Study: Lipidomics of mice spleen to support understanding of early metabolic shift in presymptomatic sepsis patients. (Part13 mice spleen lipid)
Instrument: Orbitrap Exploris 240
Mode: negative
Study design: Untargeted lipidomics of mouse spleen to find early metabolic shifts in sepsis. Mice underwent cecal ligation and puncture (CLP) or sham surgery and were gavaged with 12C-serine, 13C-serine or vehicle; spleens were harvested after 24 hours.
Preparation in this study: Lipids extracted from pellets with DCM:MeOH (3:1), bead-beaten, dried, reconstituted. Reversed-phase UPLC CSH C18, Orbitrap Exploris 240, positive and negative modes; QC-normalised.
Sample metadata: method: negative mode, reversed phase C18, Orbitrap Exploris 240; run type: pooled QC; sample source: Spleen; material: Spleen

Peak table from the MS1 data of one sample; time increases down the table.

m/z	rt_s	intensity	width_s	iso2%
909.548	358	2.6e5	7	-
908.976	358	2.5e5	6	-
831.112	358	5.6e5	7	-
891.010	358	5.1e5	5	107
815.139	358	4.2e5	7	-
835.033	358	3.3e5	6	30
903.115	358	3.1e5	9	-
833.035	358	2.8e5	7	-
834.110	358	2.8e5	7	-
914.010	358	2.5e5	7	100
826.063	358	2.3e5	7	-
873.563	358	2.0e5	6	-
1487.285	359	6.8e5	5	-
671.099	359	4.8e5	7	47
866.008	359	4.6e5	7	-
905.977	359	4.4e5	7	58
653.089	359	1.9e5	7	-
225.897	359	1.9e5	43	-
802.122	360	5.7e5	7	-
876.038	360	4.6e5	5	-
903.980	360	3.2e5	6	-
930.015	360	2.9e5	7	-
929.017	360	2.7e5	7	-
909.090	360	2.1e5	7	57
833.110	361	4.1e5	7	-
957.118	362	2.1e5	3	-
210.950	363	5.5e5	47	-
1090.013	363	2.5e5	5	45
1069.100	363	2.3e5	8	77
1088.016	363	2.2e5	5	-
864.070	364	1.7e6	4	92
874.100	364	7.1e5	4	48
846.011	364	6.9e5	3	55
817.151	364	5.9e5	4	54
844.014	364	5.1e5	3	-
879.123	364	3.3e5	4	-
881.119	364	1.9e5	3	-
786.507	365	1.6e6	8	24
828.563	365	3.5e5	5	-
768.187	365	1.9e5	3	-
339.200	365	2.0e5	46	-
685.171	366	7.0e5	5	-
918.547	366	5.8e5	7	-
773.205	366	5.6e5	5	54
1017.084	366	4.1e5	12	-
683.172	367	1.1e6	5	-
824.548	367	6.6e5	15	-
923.105	367	4.4e5	9	-
639.126	367	4.0e5	5	-
980.075	367	2.5e5	3	-
921.180	367	2.3e5	3	-
713.145	367	6.1e5	5	-
989.208	367	5.0e5	7	-
784.512	367	3.3e5	5	-
201.071	368	3.9e5	8	-
997.161	368	3.3e5	10	-
736.491	369	6.1e5	7	-
857.204	369	3.4e5	8	-
945.203	369	1.1e6	7	-
299.044	369	9.4e5	5	-
902.215	369	8.0e5	7	-
203.074	369	7.5e5	9	-
655.158	369	6.5e5	7	-
981.076	369	4.8e5	16	-
219.307	369	4.4e5	6	-
219.807	369	4.0e5	7	-
227.493	369	3.9e5	9	-
979.078	369	3.9e5	16	-
961.134	369	3.8e5	8	-
990.208	369	3.5e5	7	-
960.130	369	3.5e5	7	-
961.071	370	1.6e6	15	-
931.134	370	7.1e5	9	82
581.140	370	4.6e5	7	-
219.557	370	3.9e5	6	-
997.047	370	3.8e5	12	-
1026.112	370	3.7e5	10	-
227.496	370	2.8e5	8	-
805.102	371	1.2e6	6	-
994.047	371	8.3e5	10	-
912.195	371	6.7e5	5	61
911.195	371	5.7e5	7	-
1018.085	371	5.7e5	12	-
243.053	371	5.5e5	7	-
992.049	371	5.4e5	14	-
434.872	371	2.7e5	5	-
803.104	371	1.8e6	6	-
242.056	371	1.6e6	5	-
804.106	371	1.5e6	6	-
953.121	371	1.3e6	14	84
298.047	371	1.2e6	6	-
1016.085	371	7.2e5	11	-
921.104	371	5.7e5	9	-
908.209	371	4.0e5	4	-
317.072	371	3.8e5	6	-
867.132	371	3.4e5	3	-
310.931	371	2.6e5	8	-
339.200	372	3.2e5	14	-
226.024	372	3.1e5	7	-
996.045	373	7.6e5	14	-
998.043	373	2.5e5	5	-
952.175	373	9.5e5	12	-
823.548	373	8.5e5	8	-
863.162	373	5.8e5	5	57
999.160	374	2.5e5	4	-
919.184	374	2.1e5	3	-
297.153	375	2.1e5	5	-
248.900	376	2.0e5	3	-
256.955	376	1.9e5	5	-
769.148	377	2.5e5	3	-
742.155	377	4.7e5	9	-
754.179	377	2.3e5	7	-
766.095	378	3.1e5	5	-
767.096	378	3.1e5	7	-
771.516	378	2.8e5	8	-
832.117	378	2.5e5	5	-
833.041	378	2.5e5	7	-
755.175	379	9.6e5	8	48
639.127	379	8.6e5	7	57
1371.350	379	8.2e5	6	33
774.068	379	4.1e5	6	-
773.144	379	4.0e5	6	-
772.147	379	3.7e5	7	-
769.190	379	3.3e5	7	-
815.031	379	3.2e5	6	-
834.041	379	3.1e5	6	-
776.065	379	2.5e5	7	-
389.076	379	2.3e5	7	-
871.533	379	4.4e5	6	-
813.192	379	3.8e5	6	51
806.041	379	3.7e5	5	-
1421.265	379	3.7e5	5	94
773.205	379	2.9e5	6	-
817.073	379	2.9e5	6	-
831.044	379	2.8e5	9	-
720.108	379	2.5e5	5	-
843.148	379	2.3e5	6	-
1368.352	380	1.3e6	6	89
1367.350	380	9.4e5	6	-
599.116	380	4.5e5	6	-
956.517	380	4.3e5	5	-
868.048	380	3.3e5	8	85
877.128	380	3.1e5	10	-
417.071	380	2.8e5	7	-
832.045	380	2.8e5	6	-
895.550	380	2.5e5	5	-
729.109	380	1.7e6	6	-
814.030	380	7.3e5	7	-
773.068	380	4.7e5	7	-
775.067	380	4.3e5	7	-
768.188	380	3.5e5	8	-
851.114	380	2.7e5	4	-
774.143	380	2.7e5	4	-
850.115	380	2.5e5	4	-
885.548	380	2.1e5	3	-
803.100	381	6.9e5	6	-
856.132	381	3.0e5	6	-
872.537	381	2.8e5	6	-
898.152	381	2.7e5	5	-
834.116	381	2.7e5	7	-
865.163	381	2.3e5	5	-
655.068	381	2.2e5	5	-
878.077	381	2.2e5	6	-
728.108	382	1.6e6	6	-
816.070	382	4.4e5	8	-
1028.049	382	4.2e5	10	-
849.115	382	2.8e5	6	-
812.544	382	2.5e5	8	-
843.541	382	2.1e5	5	-
952.051	382	1.5e6	9	90
933.125	382	1.3e6	10	63
962.076	382	1.3e6	9	52
944.020	382	7.0e5	11	56
942.022	382	5.8e5	10	-
894.547	382	4.6e5	8	-
880.153	382	4.1e5	6	60
1038.078	382	3.7e5	4	-
249.978	382	2.8e5	16	-
952.179	382	2.5e5	6	-
1018.018	382	2.3e5	6	-
1030.047	383	5.2e5	8	-
1009.131	383	5.1e5	8	79
853.134	383	4.6e5	7	91
932.146	383	3.5e5	10	-
1020.018	383	3.1e5	8	75
878.129	383	2.6e5	10	-
784.513	383	2.4e5	10	-
956.147	383	1.9e5	5	81
1007.148	384	4.0e5	10	-
967.170	384	2.3e5	16	84
930.133	384	2.0e5	9	-
256.955	384	3.8e5	10	-
341.049	384	2.0e5	9	-
221.842	385	3.7e5	8	-
1083.144	385	1.9e5	6	98
206.973	386	1.8e6	10	-
210.950	386	4.5e5	12	-
205.840	386	3.2e5	7	-
207.837	386	2.9e5	7	-
712.492	386	2.5e5	6	-
